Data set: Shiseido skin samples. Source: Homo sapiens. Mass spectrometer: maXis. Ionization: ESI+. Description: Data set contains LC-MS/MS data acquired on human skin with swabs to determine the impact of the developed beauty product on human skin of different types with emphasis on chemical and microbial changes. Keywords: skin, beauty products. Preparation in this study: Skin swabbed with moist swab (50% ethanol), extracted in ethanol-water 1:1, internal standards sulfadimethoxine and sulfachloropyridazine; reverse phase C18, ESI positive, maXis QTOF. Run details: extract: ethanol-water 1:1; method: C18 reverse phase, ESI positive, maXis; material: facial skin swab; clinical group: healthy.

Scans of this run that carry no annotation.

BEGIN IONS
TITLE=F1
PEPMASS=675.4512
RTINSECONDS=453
133.0817 10
135.0991 12
164.1017 15
173.1154 8
209.1575 16
243.1575 19
261.9942 10
277.0869 10
311.2956 11
378.2467 14
387.2149 9
417.2357 9
457.5152 8
491.8029 11
522.7478 9
578.0450 11
637.4608 9
658.4286 12
672.4285 100
672.9382 70
673.4337 23
673.9436 13
END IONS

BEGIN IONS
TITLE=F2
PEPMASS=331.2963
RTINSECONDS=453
125.0587 24
271.2457 14
284.9319 12
295.1973 15
314.8201 21
331.3004 100
END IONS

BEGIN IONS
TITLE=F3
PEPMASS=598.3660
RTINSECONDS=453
99.0481 26
121.0305 31
133.0888 21
195.1299 41
227.1798 22
251.0860 23
305.2415 21
311.2929 100
312.2994 34
371.2320 25
372.2251 23
393.2041 29
399.2603 26
401.3002 25
429.2503 36
440.7684 22
523.4874 21
587.3791 23
588.4063 29
592.9315 24
595.9036 37
596.4255 39
END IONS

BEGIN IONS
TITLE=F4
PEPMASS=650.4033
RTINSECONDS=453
97.0976 37
123.0841 45
133.0852 51
157.1228 48
188.1003 37
223.1326 37
309.2897 56
312.3001 55
327.1991 45
460.1652 46
460.8192 47
485.3834 37
508.5061 54
569.1341 53
577.3230 56
591.3574 39
606.4030 51
646.9785 37
647.4562 78
647.9336 81
648.4382 100
648.4637 92
END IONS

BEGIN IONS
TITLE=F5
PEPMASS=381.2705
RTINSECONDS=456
192.1005 64
277.0880 30
363.3171 50
373.0229 14
379.2733 17
379.3112 100
END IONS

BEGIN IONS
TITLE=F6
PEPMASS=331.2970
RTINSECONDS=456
107.0529 9
149.0560 24
218.8604 9
241.1159 9
268.8580 8
295.1764 10
297.1974 11
308.9084 8
313.2052 17
314.1964 10
329.2036 11
329.2553 7
331.2994 100
END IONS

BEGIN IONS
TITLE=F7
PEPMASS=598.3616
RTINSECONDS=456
133.0835 94
178.1143 35
213.1495 36
232.0838 37
240.8837 63
249.2603 48
276.1519 35
283.2648 61
299.1871 41
311.2907 100
359.2131 29
379.2241 27
403.3371 32
416.1607 27
436.3144 27
437.3466 28
458.7750 43
541.3456 28
552.3761 29
561.3713 30
587.8722 29
595.4594 37
END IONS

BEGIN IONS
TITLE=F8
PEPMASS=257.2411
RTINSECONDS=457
81.0691 56
85.0982 54
85.1140 45
89.0578 77
95.0237 48
103.0775 61
121.1060 44
135.1134 33
149.1301 47
159.1411 100
167.1433 36
221.0392 40
223.0806 64
230.9675 15
233.2095 28
233.8970 40
239.2329 37
240.1105 38
251.9078 26
END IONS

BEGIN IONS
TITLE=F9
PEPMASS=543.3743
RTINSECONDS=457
89.0641 8
99.0802 8
157.0990 12
163.1492 12
178.1095 15
256.2683 14
273.1308 11
295.2085 10
311.2943 17
312.3040 16
327.2021 9
333.8139 10
338.2701 11
381.1937 10
386.2726 9
498.9990 13
503.6549 10
525.8278 9
539.8321 10
540.3552 98
540.8575 100
541.3564 61
END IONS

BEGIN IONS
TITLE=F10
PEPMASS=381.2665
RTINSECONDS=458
115.1121 57
277.0944 76
307.1037 62
333.8395 100
361.2222 27
379.2706 23
END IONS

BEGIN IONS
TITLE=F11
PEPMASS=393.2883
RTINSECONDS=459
113.1304 35
176.9870 23
177.1289 46
230.2277 12
255.2311 100
256.2522 30
336.9179 23
357.2050 43
376.3162 72
391.2639 43
END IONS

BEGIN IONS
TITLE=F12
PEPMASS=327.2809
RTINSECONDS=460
97.0630 28
127.1476 29
129.0906 42
135.1198 34
136.1253 26
139.1195 30
149.1303 24
151.1109 24
153.1195 25
171.1671 17
172.1460 25
206.1948 15
219.2108 60
220.2139 19
237.2213 100
240.3046 9
255.2241 57
273.2422 20
279.9095 21
291.0715 33
309.2808 60
310.2805 17
END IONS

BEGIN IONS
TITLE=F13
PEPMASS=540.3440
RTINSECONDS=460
89.0576 40
103.0740 52
133.0862 93
177.1130 53
179.1236 100
229.1582 45
237.8288 63
283.2669 69
347.8634 44
417.2533 43
417.7410 57
422.2414 49
426.2437 53
480.7111 40
495.7791 47
499.3538 52
516.4975 40
522.7333 53
526.3168 38
529.8644 48
537.3887 61
537.8642 56
END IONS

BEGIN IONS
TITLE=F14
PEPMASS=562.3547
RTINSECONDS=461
105.9935 100
109.0974 29
117.0865 32
133.0924 45
149.1398 40
240.9208 27
250.9993 31
311.2947 42
313.2759 28
316.8828 26
319.2433 31
323.9983 36
343.1785 34
421.2933 49
463.2619 36
472.7414 29
474.8133 31
504.3052 44
529.3629 30
537.4852 30
551.3489 30
559.4163 32
END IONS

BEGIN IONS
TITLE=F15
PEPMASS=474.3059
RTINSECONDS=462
89.0575 83
122.0644 49
131.0674 23
133.0860 37
141.1621 100
142.1621 22
177.1096 34
191.0306 24
225.2585 24
265.1706 37
289.1641 28
313.1360 19
333.9040 23
345.7220 32
349.1830 28
351.2026 37
417.2540 19
431.3128 25
437.2365 27
455.3530 25
471.3136 94
471.8199 28
END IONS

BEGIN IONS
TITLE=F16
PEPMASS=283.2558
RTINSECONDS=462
85.0984 9
101.1061 10
107.9681 13
111.0772 14
121.0978 15
125.0953 9
149.1325 9
155.1391 10
157.1196 19
158.1627 10
163.1420 12
167.1393 12
177.1606 12
205.1932 12
220.9013 14
228.2098 12
247.2377 35
249.2515 12
265.2524 100
272.8479 9
281.2122 13
283.2591 25
END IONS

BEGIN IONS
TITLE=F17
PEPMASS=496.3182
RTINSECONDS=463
89.0600 16
133.0885 8
177.1259 11
225.2437 8
246.1088 15
250.9367 9
268.1732 8
272.0308 9
283.1692 9
283.2599 19
306.1572 10
337.1077 9
355.3192 12
359.1462 10
439.1248 12
439.8085 7
460.7689 9
473.2934 14
481.2393 10
481.2896 11
485.3392 14
496.3254 100
END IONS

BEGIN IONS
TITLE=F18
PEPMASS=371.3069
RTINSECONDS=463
117.0875 18
117.1574 3
165.9030 3
167.0246 17
171.9988 16
219.1969 9
268.2629 23
295.2612 100
296.2630 24
298.1497 6
311.9608 22
369.3092 11
END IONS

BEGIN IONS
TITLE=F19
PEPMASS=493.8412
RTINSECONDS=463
101.0607 56
133.0818 46
161.1357 100
223.1348 50
226.2610 60
249.1691 45
269.2361 58
285.1741 49
311.2936 55
327.2296 50
354.2624 46
362.7208 51
363.1668 68
421.0098 50
422.2472 52
460.4751 59
466.8216 80
467.1247 66
485.3351 73
485.8293 94
491.2050 50
491.3411 68
END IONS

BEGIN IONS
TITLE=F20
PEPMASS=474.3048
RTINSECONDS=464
91.0529 75
95.0842 100
111.1124 72
141.1746 65
162.9099 93
163.1480 80
232.1293 84
279.1194 17
307.1037 16
345.2081 68
360.8409 33
377.2060 57
403.7758 61
419.3722 66
431.2241 47
433.1739 63
435.7248 16
438.2116 52
472.1687 61
472.3364 51
END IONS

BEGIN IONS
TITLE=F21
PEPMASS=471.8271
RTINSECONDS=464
133.0792 52
155.1742 65
161.1371 55
177.1131 44
179.9973 28
181.1202 74
185.0425 52
193.1931 55
221.1331 59
231.1172 63
247.8883 15
265.2744 41
285.2476 36
309.2819 37
321.0633 41
327.2305 48
339.7310 13
351.1969 53
409.3426 74
437.2404 94
463.2473 13
469.3640 100
END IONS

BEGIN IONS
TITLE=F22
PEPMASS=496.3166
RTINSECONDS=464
133.1093 33
151.0840 41
171.1034 44
177.1156 100
189.0452 40
209.1145 36
253.1664 48
254.1416 28
255.2270 39
267.1582 15
279.1346 30
282.8152 41
289.2510 26
309.1886 31
340.2461 23
355.2578 29
359.8770 28
373.7145 16
439.2442 23
439.3022 28
461.6897 30
479.3516 25
END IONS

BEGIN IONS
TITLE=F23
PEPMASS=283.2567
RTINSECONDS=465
97.0987 32
101.0641 18
111.1141 15
121.0967 31
128.1036 14
136.1243 25
139.1134 17
149.1369 18
153.1266 20
163.1452 55
171.1369 22
177.1600 26
181.1557 17
185.1515 15
195.1698 15
209.1883 42
223.2116 22
223.2431 18
227.1975 14
247.2409 25
259.1231 18
265.2546 100
END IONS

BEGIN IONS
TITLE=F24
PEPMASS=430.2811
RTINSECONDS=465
89.0577 100
208.8554 19
285.8202 76
325.3427 66
342.1842 58
350.2073 56
367.8446 85
385.3718 54
395.3658 41
411.3530 63
427.2805 43
END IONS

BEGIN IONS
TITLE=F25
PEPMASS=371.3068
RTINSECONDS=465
97.0992 18
117.0910 24
123.1135 16
135.0993 14
184.8836 18
219.2085 24
237.2201 33
254.2454 14
255.2249 16
257.2446 20
286.2247 24
290.8521 17
295.2647 100
296.2621 65
297.2643 18
309.2970 16
313.2849 18
327.8352 20
330.8654 18
337.8851 22
355.2513 21
369.2924 27
END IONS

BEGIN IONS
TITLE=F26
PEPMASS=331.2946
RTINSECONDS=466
95.0116 42
218.8653 34
273.0378 52
295.2807 36
313.2918 79
329.1539 100
END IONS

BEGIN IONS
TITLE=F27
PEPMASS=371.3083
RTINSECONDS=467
111.1177 8
117.0910 25
137.1327 8
147.0611 10
149.1325 13
199.1725 6
223.1755 8
237.2239 7
240.9099 9
267.1944 6
268.2608 5
295.2615 100
296.7692 4
298.2676 3
301.8128 7
302.8007 4
367.1960 5
369.2919 15
END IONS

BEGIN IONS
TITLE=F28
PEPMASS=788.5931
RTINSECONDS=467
118.0916 54
131.0683 46
133.0882 89
177.1119 43
219.1371 63
263.2021 46
265.1628 40
266.1619 40
283.2625 44
313.2956 21
319.0276 40
325.1738 58
327.1994 31
371.2219 31
373.1562 49
393.3910 36
642.1395 27
771.5902 100
773.3260 29
773.5812 27
785.5671 21
786.5143 27
END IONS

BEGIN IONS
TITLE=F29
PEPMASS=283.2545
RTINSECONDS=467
97.1086 65
109.1012 80
139.1086 17
163.1634 34
165.0652 37
171.1094 71
178.1798 39
179.1396 40
179.1757 47
196.1056 10
238.8790 43
247.2466 45
256.8916 40
261.9087 34
263.8723 15
265.2519 100
266.2528 28
268.1238 29
279.8924 55
END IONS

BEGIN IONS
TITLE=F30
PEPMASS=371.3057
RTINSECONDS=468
117.0908 35
135.0994 13
147.0565 9
196.8645 12
219.2152 13
237.2267 8
254.2408 4
255.2247 13
255.2929 5
268.2625 12
284.8136 17
295.2602 100
296.2683 15
304.6714 6
313.1635 9
333.8205 9
345.2196 12
353.9362 3
355.3201 11
364.4085 3
369.3382 12
END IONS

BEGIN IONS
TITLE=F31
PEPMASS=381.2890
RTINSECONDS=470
323.2533 90
359.3400 78
364.3118 72
370.2357 100
378.6668 29
END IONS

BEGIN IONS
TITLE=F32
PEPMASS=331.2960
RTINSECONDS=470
127.0889 67
127.1524 97
131.0884 90
207.9664 39
243.2270 100
286.8177 34
313.2947 56
329.1437 70
329.2246 95
END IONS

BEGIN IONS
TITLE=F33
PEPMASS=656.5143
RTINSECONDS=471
89.0694 19
133.0835 29
155.1756 20
175.0931 17
196.9577 19
210.1185 20
212.1090 22
225.2532 17
235.1602 18
242.2530 15
260.1799 15
292.0641 17
295.2628 20
375.1990 17
415.2521 78
529.3297 19
639.5020 100
640.5070 56
640.5688 20
641.5103 17
653.3975 17
654.5174 18
END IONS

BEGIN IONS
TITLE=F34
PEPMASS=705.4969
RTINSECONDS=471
118.0931 36
134.0998 38
175.1090 32
181.0015 41
206.0682 36
271.0850 48
293.2062 51
309.1992 39
367.7257 28
399.2667 33
431.2925 44
444.3950 29
523.7216 28
565.6395 33
602.0270 31
612.6691 32
663.9152 31
701.5528 41
702.4781 75
702.5712 32
703.4191 53
703.5040 100
END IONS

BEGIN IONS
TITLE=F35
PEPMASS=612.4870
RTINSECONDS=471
89.0557 30
127.1507 19
133.0866 84
177.1107 41
190.9887 12
208.0692 14
245.1353 17
265.1723 13
267.1575 12
283.1696 17
312.2920 19
335.0043 12
357.3432 13
371.2290 95
521.7775 17
534.7209 15
569.4609 15
595.4832 100
596.4771 30
597.5145 18
601.5938 18
609.3333 12
END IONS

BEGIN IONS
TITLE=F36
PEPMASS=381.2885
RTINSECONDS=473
101.0570 100
142.1157 88
257.0620 65
315.9295 91
328.8322 43
335.9258 63
358.7993 42
364.8708 17
END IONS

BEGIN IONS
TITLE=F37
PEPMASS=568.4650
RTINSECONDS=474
89.0550 22
117.0907 22
133.0837 70
177.1101 48
199.1430 27
213.1437 20
221.1469 26
225.2613 25
239.1502 31
241.1573 17
272.8913 22
283.1751 32
287.2051 18
311.2902 38
327.1995 78
327.2984 24
328.2020 27
355.9208 21
450.8201 20
551.4556 96
552.4556 100
553.4811 18
END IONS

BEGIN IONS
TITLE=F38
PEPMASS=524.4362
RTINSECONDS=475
89.0566 19
122.1037 16
133.0829 51
153.1280 13
177.1120 14
177.1587 11
224.0876 11
255.0597 14
258.9578 14
283.1742 34
292.8538 15
311.2901 17
313.2665 14
420.7038 10
490.7589 16
497.3803 14
507.4225 100
508.4287 26
521.3344 11
521.4124 12
522.3418 24
522.5663 13
END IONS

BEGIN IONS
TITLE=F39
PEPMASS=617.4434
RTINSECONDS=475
133.0839 33
159.1363 29
168.1058 33
223.1453 19
261.2001 19
277.1459 18
284.8161 21
313.1198 28
320.8173 17
329.9496 23
335.0095 30
340.8983 27
364.0949 23
413.9727 32
507.5928 17
522.8027 25
524.9154 17
535.6291 20
579.3829 44
614.4357 58
615.3179 34
615.4379 100
END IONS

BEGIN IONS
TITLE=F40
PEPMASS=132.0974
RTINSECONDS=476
86.0942 21
106.0121 30
117.9669 22
132.1013 100
END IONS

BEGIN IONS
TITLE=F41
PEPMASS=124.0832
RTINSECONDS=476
123.0981 11
124.0376 23
124.0856 100
124.3861 2
END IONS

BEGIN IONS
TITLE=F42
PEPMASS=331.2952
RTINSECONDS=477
105.0297 42
123.1124 35
165.0899 14
274.1187 41
293.8637 31
308.8542 65
313.2851 100
329.1934 51
END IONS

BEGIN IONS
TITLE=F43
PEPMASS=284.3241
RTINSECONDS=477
184.1145 88
194.8395 16
195.1894 28
213.8894 61
231.9283 65
238.9146 100
240.9247 73
255.9284 51
261.8880 39
268.2930 18
279.9079 94
END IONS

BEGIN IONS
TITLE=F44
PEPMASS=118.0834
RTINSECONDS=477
100.0190 9
118.0857 100
END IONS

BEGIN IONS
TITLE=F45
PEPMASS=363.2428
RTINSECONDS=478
99.1188 39
138.9989 16
175.0592 18
225.0338 18
226.9470 20
251.1255 100
317.2432 18
344.2546 19
357.1446 8
361.0623 14
END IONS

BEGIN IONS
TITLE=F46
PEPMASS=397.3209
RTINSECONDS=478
149.1293 26
175.1322 28
185.9189 100
227.1218 13
245.2257 61
261.0732 67
276.8636 14
318.7599 53
345.0926 43
360.1324 47
386.1138 43
395.3393 71
END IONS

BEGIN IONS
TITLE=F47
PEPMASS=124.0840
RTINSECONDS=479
82.9356 4
124.0857 100
END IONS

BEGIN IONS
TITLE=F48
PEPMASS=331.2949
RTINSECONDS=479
101.0570 28
113.0235 17
167.1077 28
200.1519 20
251.2732 32
291.2582 15
311.8734 17
313.2893 22
329.1890 24
329.2433 19
331.2992 100
END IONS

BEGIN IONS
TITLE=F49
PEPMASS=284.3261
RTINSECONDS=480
227.0837 100
261.8995 94
264.8939 49
267.2697 80
279.9052 88
END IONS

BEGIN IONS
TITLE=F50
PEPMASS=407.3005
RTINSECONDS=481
215.0869 100
227.1940 90
227.2180 90
252.7981 58
312.0906 81
329.2402 26
362.0289 85
362.8388 87
405.1714 89
405.3166 24
END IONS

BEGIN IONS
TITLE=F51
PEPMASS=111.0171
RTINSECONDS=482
92.9494 55
93.0442 61
97.0096 67
98.0086 100
99.9437 29
100.0115 66
106.0123 84
END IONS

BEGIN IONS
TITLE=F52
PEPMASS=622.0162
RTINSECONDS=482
188.9797 59
227.9265 40
228.9120 84
239.2372 63
267.9370 100
268.9273 44
271.9301 56
271.9625 44
272.9400 43
309.2892 44
312.8692 52
353.9522 38
384.7688 57
416.9512 39
448.7806 34
457.9890 36
478.1351 48
488.4286 34
494.0082 44
539.9993 63
558.0320 67
601.4785 42
END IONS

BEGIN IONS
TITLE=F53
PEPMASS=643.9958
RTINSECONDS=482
95.0484 55
107.9656 62
121.1040 90
171.0119 94
171.0619 37
291.1880 54
309.2653 37
315.8310 44
327.1977 82
352.0434 47
391.3068 46
407.2981 54
430.8820 49
520.3369 82
559.7504 42
562.7792 39
571.4205 46
599.1834 75
632.6866 75
641.4730 100
641.8882 40
642.4556 38
END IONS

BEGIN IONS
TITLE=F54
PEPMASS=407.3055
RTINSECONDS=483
80.9470 68
291.1601 68
306.1885 100
355.2751 38
END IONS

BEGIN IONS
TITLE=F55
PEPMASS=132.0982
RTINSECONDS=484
86.0960 82
111.0210 49
115.9646 37
127.9572 51
132.1006 100
END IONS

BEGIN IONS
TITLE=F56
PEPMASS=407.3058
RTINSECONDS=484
195.0932 77
241.8968 87
307.1635 55
338.0437 100
391.3540 64
END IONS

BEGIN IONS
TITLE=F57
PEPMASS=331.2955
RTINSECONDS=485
95.0171 79
104.1298 8
131.0861 34
220.2105 39
251.2689 50
254.8432 56
257.2393 40
258.2530 100
258.8791 39
275.2521 43
311.2903 47
313.2909 44
314.2992 52
END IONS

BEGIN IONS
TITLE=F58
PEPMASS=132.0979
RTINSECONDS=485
87.0967 52
96.9377 42
109.0123 19
111.0200 100
115.9617 42
132.1016 50
END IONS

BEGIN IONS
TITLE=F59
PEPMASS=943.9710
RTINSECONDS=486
165.1631 7
203.0683 9
213.0156 6
228.2116 10
309.1909 11
470.2527 8
491.2094 7
491.3690 4
546.6942 4
570.7186 7
639.4399 6
664.8040 11
665.5646 7
682.4075 5
772.6130 6
773.4769 6
777.5629 9
858.9549 11
859.2101 6
885.5168 10
940.6296 10
943.9847 100
END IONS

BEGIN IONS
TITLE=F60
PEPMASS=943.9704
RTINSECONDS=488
82.9451 75
132.9839 65
335.2140 89
345.0182 50
405.1944 71
421.2370 43
471.0382 55
500.0685 93
502.3204 67
505.2266 62
549.3722 42
572.0967 66
603.8355 59
632.7264 40
701.4958 44
773.4829 100
780.6259 42
795.3586 68
842.6364 36
861.8176 38
875.4580 35
937.7314 51
END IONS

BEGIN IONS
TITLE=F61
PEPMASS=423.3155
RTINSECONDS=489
163.1530 22
189.0018 21
310.3239 23
336.0064 24
374.8126 27
376.8945 15
395.2233 17
397.2205 8
400.2448 27
401.2230 5
404.7969 20
405.3599 26
407.3081 28
423.3210 100
END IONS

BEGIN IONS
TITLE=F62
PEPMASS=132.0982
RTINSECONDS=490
86.0984 100
97.9517 56
102.9547 65
116.9701 58
END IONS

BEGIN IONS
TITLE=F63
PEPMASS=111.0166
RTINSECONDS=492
97.0091 87
109.0137 77
111.0203 100
END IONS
